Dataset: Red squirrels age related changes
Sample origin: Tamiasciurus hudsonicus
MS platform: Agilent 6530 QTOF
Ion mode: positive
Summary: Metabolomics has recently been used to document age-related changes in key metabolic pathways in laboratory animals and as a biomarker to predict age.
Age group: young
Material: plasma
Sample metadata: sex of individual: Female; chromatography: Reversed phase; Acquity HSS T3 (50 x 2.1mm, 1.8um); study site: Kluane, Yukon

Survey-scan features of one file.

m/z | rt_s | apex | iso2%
297.278 | 1410 | 2.9e3 | -
957.776 | 1410 | 2.7e3 | -
925.522 | 1410 | 2.6e3 | -
833.592 | 1410 | 2.4e3 | -
168.115 | 1410 | 2.4e3 | -
891.714 | 1410 | 2.2e3 | -
685.586 | 1410 | 2.9e3 | -
899.725 | 1410 | 2.8e3 | -
415.354 | 1410 | 2.4e3 | -
541.355 | 1411 | 9.5e3 | -
525.361 | 1411 | 9.1e3 | -
645.491 | 1411 | 5.5e3 | -
399.326 | 1411 | 4.3e3 | -
812.563 | 1411 | 3.3e3 | -
910.545 | 1412 | 3.1e3 | -
795.532 | 1412 | 2.7e3 | -
557.439 | 1412 | 4.7e3 | -
852.568 | 1412 | 4.0e3 | -
874.531 | 1412 | 3.0e3 | -
569.385 | 1412 | 2.7e3 | -
774.426 | 1412 | 2.2e3 | -
435.780 | 1413 | 7.2e3 | -
437.759 | 1413 | 6.2e3 | -
902.536 | 1413 | 5.8e3 | -
752.487 | 1413 | 5.7e3 | -
513.413 | 1413 | 4.8e3 | -
436.765 | 1413 | 4.5e3 | -
758.552 | 1413 | 4.5e3 | -
438.758 | 1413 | 3.4e3 | -
913.530 | 1413 | 3.0e3 | -
881.540 | 1413 | 2.6e3 | -
369.158 | 1413 | 2.5e3 | -
907.520 | 1413 | 2.4e3 | -
506.361 | 1413 | 1.2e4 | -
837.559 | 1413 | 9.6e3 | -
378.729 | 1413 | 9.4e3 | -
908.555 | 1413 | 7.4e3 | -
899.531 | 1413 | 6.7e3 | 45
429.770 | 1413 | 5.5e3 | -
858.565 | 1413 | 4.7e3 | 56
857.556 | 1413 | 3.7e3 | -
839.051 | 1413 | 3.5e3 | -
895.525 | 1413 | 2.1e3 | -
849.042 | 1413 | 2.1e3 | -
850.046 | 1413 | 2.1e3 | -
358.713 | 1414 | 5.7e3 | -
469.386 | 1414 | 3.7e3 | -
880.552 | 1414 | 3.2e3 | -
444.767 | 1414 | 2.3e3 | -
924.519 | 1414 | 2.3e3 | -
829.566 | 1414 | 5.5e3 | -
914.526 | 1414 | 2.6e3 | -
425.360 | 1414 | 2.6e3 | -
920.517 | 1414 | 2.2e3 | -
898.531 | 1415 | 1.0e4 | -
830.579 | 1415 | 4.9e3 | -
392.798 | 1415 | 2.7e3 | -
678.473 | 1415 | 2.1e3 | -
421.768 | 1415 | 6.3e3 | -
892.552 | 1415 | 4.6e3 | -
884.547 | 1415 | 4.3e3 | -
832.579 | 1415 | 3.6e3 | -
904.523 | 1415 | 3.5e3 | 98
886.552 | 1415 | 3.2e3 | -
894.519 | 1415 | 3.0e3 | -
422.275 | 1415 | 2.2e3 | -
808.559 | 1416 | 9.3e3 | -
897.523 | 1416 | 6.0e3 | -
882.544 | 1416 | 5.6e3 | -
904.531 | 1416 | 3.8e3 | -
846.575 | 1416 | 4.4e3 | -
723.503 | 1416 | 3.8e3 | -
896.533 | 1416 | 3.5e3 | -
876.541 | 1416 | 2.7e3 | -
681.454 | 1416 | 2.6e3 | -
881.017 | 1416 | 2.3e3 | -
411.766 | 1416 | 2.3e3 | -
944.519 | 1416 | 2.1e3 | -
943.527 | 1417 | 2.1e3 | -
539.408 | 1417 | 2.2e3 | -
922.524 | 1417 | 2.2e3 | -
406.759 | 1418 | 5.2e3 | -
858.581 | 1418 | 4.0e3 | -
455.324 | 1418 | 3.7e3 | -
431.767 | 1418 | 2.5e3 | -
595.418 | 1418 | 2.4e3 | -
812.577 | 1418 | 2.3e3 | -
868.588 | 1418 | 2.5e3 | -
262.182 | 1418 | 2.4e3 | -
128.983 | 1418 | 2.2e3 | -
403.356 | 1418 | 2.1e3 | -
848.582 | 1419 | 8.8e3 | -
555.406 | 1419 | 8.2e3 | -
874.782 | 1419 | 6.6e3 | -
875.761 | 1419 | 5.4e3 | -
567.373 | 1419 | 3.3e3 | -
167.065 | 1419 | 2.7e3 | -
367.335 | 1419 | 2.4e3 | -
340.359 | 1419 | 3.4e3 | -
882.750 | 1419 | 3.4e3 | -
850.691 | 1419 | 2.6e3 | -
647.369 | 1419 | 2.6e3 | -
304.935 | 1419 | 2.1e3 | -
675.546 | 1420 | 7.9e3 | -
828.593 | 1420 | 4.2e3 | -
874.576 | 1420 | 4.1e3 | -
432.774 | 1420 | 2.9e3 | -
469.362 | 1420 | 2.5e3 | -
928.756 | 1420 | 2.5e3 | -
393.299 | 1420 | 2.3e3 | -
898.779 | 1420 | 2.3e3 | -
400.794 | 1420 | 3.3e3 | -
551.377 | 1420 | 2.6e3 | -
697.538 | 1420 | 2.2e3 | -
935.734 | 1421 | 3.1e3 | -
876.752 | 1421 | 2.8e3 | -
900.765 | 1421 | 3.5e3 | -
455.339 | 1421 | 3.4e3 | -
167.068 | 1421 | 3.2e3 | -
432.357 | 1421 | 3.1e3 | -
477.407 | 1421 | 2.2e3 | -
101.965 | 1422 | 9.5e3 | -
883.751 | 1422 | 2.7e3 | -
856.579 | 1422 | 2.4e3 | -
555.373 | 1422 | 9.4e3 | -
832.605 | 1422 | 8.5e3 | 28
351.150 | 1422 | 3.2e3 | -
615.392 | 1422 | 2.7e3 | -
435.781 | 1422 | 2.2e3 | -
821.601 | 1423 | 5.6e3 | -
608.465 | 1423 | 4.6e3 | -
366.373 | 1423 | 3.5e3 | -
305.019 | 1423 | 3.0e3 | -
782.557 | 1423 | 2.4e3 | -
882.535 | 1423 | 2.1e3 | -
892.729 | 1423 | 2.1e3 | -
539.375 | 1423 | 7.3e3 | -
854.588 | 1423 | 5.0e3 | -
388.356 | 1423 | 3.8e3 | -
647.487 | 1423 | 2.4e3 | -
867.593 | 1424 | 3.2e3 | -
673.579 | 1424 | 8.6e3 | -
845.616 | 1424 | 5.1e3 | -
681.458 | 1424 | 4.5e3 | -
784.567 | 1424 | 4.4e3 | -
188.979 | 1424 | 4.1e3 | -
855.733 | 1424 | 3.3e3 | -
806.559 | 1424 | 3.3e3 | -
505.437 | 1424 | 2.4e3 | -
581.440 | 1424 | 2.3e3 | -
820.598 | 1425 | 1.1e4 | -
476.409 | 1425 | 5.8e3 | -
723.542 | 1426 | 6.1e3 | 22
370.256 | 1426 | 3.6e3 | -
611.409 | 1426 | 2.6e3 | -
846.578 | 1426 | 8.5e3 | -
290.928 | 1426 | 2.9e3 | -
453.762 | 1426 | 2.6e3 | -
862.557 | 1426 | 2.4e3 | -
838.571 | 1426 | 2.4e3 | -
927.531 | 1427 | 5.3e3 | -
351.147 | 1427 | 4.3e3 | -
701.433 | 1427 | 4.0e3 | -
890.556 | 1427 | 3.8e3 | -
902.518 | 1427 | 2.9e3 | -
892.516 | 1427 | 2.2e3 | -
820.052 | 1427 | 2.1e3 | -
880.528 | 1427 | 4.0e3 | 57
492.409 | 1427 | 2.9e3 | -
744.562 | 1427 | 2.6e3 | -
422.773 | 1427 | 2.1e3 | -
385.347 | 1428 | 5.3e3 | -
429.250 | 1428 | 4.0e3 | -
805.610 | 1428 | 3.7e3 | -
608.997 | 1428 | 3.3e3 | -
625.413 | 1428 | 1.1e4 | 16
721.583 | 1428 | 4.3e3 | -
158.012 | 1428 | 2.7e3 | -
868.600 | 1428 | 2.5e3 | -
928.768 | 1428 | 2.3e3 | -
599.432 | 1429 | 3.6e3 | -
891.723 | 1429 | 3.1e3 | -
470.345 | 1429 | 3.1e3 | -
922.756 | 1429 | 2.6e3 | -
318.949 | 1429 | 2.1e3 | -
917.722 | 1429 | 5.8e3 | -
305.016 | 1429 | 2.8e3 | -
876.761 | 1429 | 2.5e3 | -
930.765 | 1429 | 2.4e3 | -
272.948 | 1429 | 2.3e3 | -
555.371 | 1429 | 2.3e3 | -
799.569 | 1430 | 3.9e3 | -
849.681 | 1430 | 3.8e3 | -
896.759 | 1430 | 3.6e3 | -
897.759 | 1430 | 3.6e3 | -
865.678 | 1430 | 3.3e3 | -
653.475 | 1430 | 3.2e3 | -
924.772 | 1430 | 2.9e3 | -
895.729 | 1430 | 2.3e3 | -
169.098 | 1430 | 2.2e3 | -
